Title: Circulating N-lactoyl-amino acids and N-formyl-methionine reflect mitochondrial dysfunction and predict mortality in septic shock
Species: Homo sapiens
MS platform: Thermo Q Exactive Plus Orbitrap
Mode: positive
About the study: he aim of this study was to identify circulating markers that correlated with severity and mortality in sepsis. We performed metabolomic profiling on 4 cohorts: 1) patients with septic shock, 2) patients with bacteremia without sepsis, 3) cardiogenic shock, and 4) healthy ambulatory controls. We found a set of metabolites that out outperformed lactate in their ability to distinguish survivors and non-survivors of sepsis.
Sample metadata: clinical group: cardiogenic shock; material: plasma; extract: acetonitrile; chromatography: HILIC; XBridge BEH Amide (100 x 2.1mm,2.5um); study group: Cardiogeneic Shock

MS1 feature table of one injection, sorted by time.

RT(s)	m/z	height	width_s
779	114.066	2.0e5	13
790	203.053	1.5e5	101
797	114.066	2.0e5	13
797	180.087	7.9e4	117
797	144.066	7.2e4	356
805	198.943	1.6e5	121
805	126.055	1.1e5	191
806	215.016	3.0e5	146
806	118.050	8.4e4	113
807	176.961	1.8e5	122
811	114.066	2.1e5	14
815	84.044	5.5e5	170
815	214.090	2.5e5	106
827	114.066	1.9e5	17
835	155.974	3.0e5	55
835	173.985	9.3e4	54
835	197.001	8.6e4	41
839	209.990	7.7e4	75
840	239.001	9.3e5	75
840	104.071	3.0e5	505
840	135.080	2.0e5	129
840	88.058	1.9e5	131
840	263.056	1.2e5	117
840	159.113	1.1e5	289
840	274.932	1.1e5	74
840	290.906	6.9e4	74
842	208.991	8.0e5	74
842	254.975	2.4e5	71
842	119.086	1.7e5	133
842	224.965	7.9e4	67
842	263.038	5.9e4	88
842	168.998	5.6e4	58
843	161.024	2.0e5	64
843	240.000	8.3e4	75
844	122.060	1.1e5	110
844	100.039	1.1e5	217
844	240.998	6.3e4	71
846	118.086	1.1e6	200
846	88.076	7.8e5	106
846	318.939	1.7e5	35
846	124.039	1.4e5	342
846	136.076	9.5e4	166
846	195.088	8.9e4	160
846	174.972	7.7e4	63
846	108.044	7.4e4	158
847	317.172	6.0e4	9
848	199.009	8.4e4	81
849	191.073	1.5e5	52
849	295.190	9.8e4	7
851	229.050	2.8e5	38
851	231.066	2.2e5	55
851	189.058	1.5e5	51
851	313.983	1.4e5	33
851	430.161	9.8e4	136
851	165.021	8.7e4	51
851	364.142	7.0e4	88
851	259.061	6.9e4	59
852	194.118	3.2e5	13
852	134.118	9.8e4	28
852	172.097	7.1e4	85
852	338.163	5.6e4	50
853	126.066	8.6e4	71
853	155.070	7.3e4	87
853	299.258	6.4e4	7
853	185.081	6.1e4	16
855	172.133	1.0e5	12
855	109.101	5.9e4	20
856	217.107	8.9e4	28
856	108.056	6.0e4	18
857	276.196	1.0e6	8
857	120.056	2.1e5	18
857	122.071	1.7e5	13
857	339.264	1.6e5	8
857	327.008	1.3e5	8
857	329.005	1.2e5	8
857	316.188	1.2e5	8
857	137.071	8.3e4	21
857	200.164	6.6e4	8
859	174.077	7.5e4	13
859	214.180	7.4e4	8
859	399.250	6.1e4	7
859	143.118	5.8e4	14
860	122.081	1.1e6	105
860	228.196	2.2e5	8
861	149.023	4.1e5	14
861	313.143	3.7e5	13
861	91.054	1.7e5	24
861	279.159	1.6e5	9
861	205.086	1.1e5	12
861	415.211	1.1e5	9
861	134.071	9.6e4	17
861	128.107	9.5e4	208
861	288.253	9.2e4	10
861	432.238	6.6e4	9
861	258.243	5.7e4	9
861	358.201	5.5e4	10
863	290.269	6.6e5	9
863	262.238	1.0e5	8
863	256.263	8.0e4	9
863	318.300	6.3e4	9
863	282.279	6.3e4	9
866	125.107	1.2e5	9
866	758.569	1.0e5	8
866	188.176	5.9e4	45
868	142.123	9.9e4	24
869	281.048	1.5e5	83
869	258.279	9.3e4	9
870	122.096	6.8e5	8
870	353.027	7.5e4	37
873	331.045	1.8e5	41
873	339.038	1.2e5	46
873	274.274	7.2e4	8
873	382.200	6.0e4	89
874	246.243	1.9e5	8
878	139.123	8.2e4	9
882	317.056	3.0e5	51
882	304.300	1.9e5	8
882	348.326	1.1e5	7
882	396.916	8.7e4	47
882	346.310	8.5e4	8
882	400.887	5.7e4	63
882	330.098	5.6e4	107
884	224.095	8.7e4	56
885	230.248	3.0e5	8
889	359.124	2.1e5	76
889	337.142	2.0e5	125
889	202.216	1.1e5	7
889	315.067	9.6e4	41
889	386.124	9.1e4	69
889	391.960	7.9e4	45
889	266.105	6.7e4	89
890	289.071	8.5e4	80
890	275.094	6.3e4	79
897	88.076	1.2e6	24
897	191.154	1.3e5	16
898	165.139	6.6e4	10
900	122.081	9.8e5	8
902	137.107	2.5e5	12
902	177.139	1.8e5	10
902	322.910	7.1e4	67
902	288.087	6.5e4	59
902	265.116	6.0e4	42
902	360.985	5.6e4	62
903	120.081	2.2e5	12
904	100.112	4.2e5	21
904	144.982	1.9e5	77
906	118.123	4.8e5	217
911	146.980	8.5e4	77
915	700.627	7.1e4	21
920	118.123	4.8e5	13
920	83.060	3.1e5	42
923	104.107	6.7e4	19
923	107.967	6.1e4	29
923	230.140	6.0e4	28
924	100.112	4.5e5	21
924	758.569	3.0e5	13
924	782.569	1.3e5	13
924	786.600	1.1e5	16
924	784.584	8.5e4	13
924	132.077	7.8e4	50
924	80.948	5.9e4	34
928	124.050	5.0e5	4
